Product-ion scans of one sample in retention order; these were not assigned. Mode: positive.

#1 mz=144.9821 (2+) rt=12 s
121.4716 <100>  77.7676 <92>  121.5185 <86>  121.9664 <83>  77.7431 <65>
77.7781 <62>  121.4975 <62>  121.5394 <51>  62.9296 <43>  144.9821 <36>
121.4875 <30>  77.7354 <30>  77.7221 <29>  77.7487 <29>

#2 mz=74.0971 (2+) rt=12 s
74.0972 <100>  57.0456 <17>  77.7696 <6>  77.7786 <6>  77.7422 <4>
77.7484 <4>  77.7603 <3>  77.7308 <3>  77.7643 <3>  77.7229 <2>
77.7382 <2>  77.7103 <2>  77.7884 <2>  77.7542 <2>

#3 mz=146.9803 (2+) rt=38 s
121.4715 <100>  77.7673 <83>  77.7784 <61>  121.5214 <59>  77.7349 <49>
77.7428 <49>  121.5422 <43>  64.9280 <42>  121.5104 <38>  123.9647 <34>
121.4462 <34>  77.7213 <30>  121.4889 <26>  121.4632 <25>

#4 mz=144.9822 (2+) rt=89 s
121.9662 <100>  77.7454 <72>  121.4701 <64>  121.4943 <63>  62.9298 <58>
77.7661 <54>  121.5220 <51>  77.7805 <49>  77.7338 <40>  121.5391 <39>
121.5112 <35>  121.4479 <30>  77.7569 <21>  77.7218 <21>

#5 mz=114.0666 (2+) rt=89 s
114.0667 <100>  121.4722 <44>  77.7660 <33>  121.4947 <29>  77.7466 <28>
121.5218 <23>  121.4514 <21>  77.7801 <20>  121.5380 <20>  121.5107 <19>
79.0550 <18>  77.7355 <17>  69.0706 <11>  86.0718 <11>

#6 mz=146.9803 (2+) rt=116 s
77.7442 <100>  77.7669 <99>  121.5104 <71>  121.4760 <69>  123.9643 <63>
121.4644 <60>  121.4450 <57>  77.7342 <54>  121.4961 <51>  121.5358 <48>
64.9279 <44>  121.5212 <34>  77.7800 <32>  77.7289 <30>

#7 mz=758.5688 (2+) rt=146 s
184.0733 <100>  758.5690 <42>  86.0971 <23>  125.0000 <21>  98.9847 <11>
71.0737 <7>  60.0816 <3>

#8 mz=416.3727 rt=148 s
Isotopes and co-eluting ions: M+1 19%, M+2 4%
209.9803 <100>  416.3702 <18>  290.6999 <14>  86.9699 <14>  110.0177 <13>

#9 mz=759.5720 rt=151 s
184.0733 <100>  759.5723 <53>  86.0971 <22>  125.0000 <22>  185.0768 <14>
98.9847 <12>  71.0737 <6>  60.0816 <3>  87.1003 <3>

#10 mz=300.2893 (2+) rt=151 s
62.0609 <100>  300.2896 <70>  283.2626 <17>  57.0707 <13>  121.5194 <10>
77.7464 <8>  193.1384 <8>  77.7712 <7>  121.5026 <6>  102.0919 <6>
71.0863 <6>  121.4696 <6>  121.4918 <5>  77.7796 <5>

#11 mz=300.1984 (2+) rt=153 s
62.0608 <100>  283.2633 <16>  57.0707 <10>  193.1386 <9>  300.2000 <9>
210.8210 <6>  282.2788 <5>  102.0920 <5>  121.4766 <5>  121.5209 <5>
123.1168 <5>  216.1228 <5>  71.0863 <4>  81.0704 <4>

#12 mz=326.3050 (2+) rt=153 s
326.3052 <100>  88.0764 <57>  70.0659 <5>  57.0707 <4>  77.7646 <4>
121.4723 <4>  121.5082 <3>  121.4932 <3>  71.0864 <2>  77.7781 <2>
210.9710 <2>  121.5343 <2>  95.0862 <2>  77.7407 <2>

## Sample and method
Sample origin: Homo sapiens
Mass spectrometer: Thermo Q Exactive HF hybrid Orbitrap
Preparation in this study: Lipid extraction (Vorkas method), dried and resolubilized in isopropanol:acetonitrile:water; UPLC-MS/MS on CSH-C18 column, Q Exactive HF, polarity switching, data-dependent Top 10; LipidBlast search.
Material: cultured PDAC cells
Treatment: DON (6-diazo-5-oxo-L-norleucine)
Sample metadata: chromatography: HILIC; WatersTM CSH-C18 (2.1 x100 mm, 1.7 μm)
Dataset: Targeting Pancreatic Cancer Metabolic Dependencies through Glutamine Antagonism (Lipidomics-human)
Repository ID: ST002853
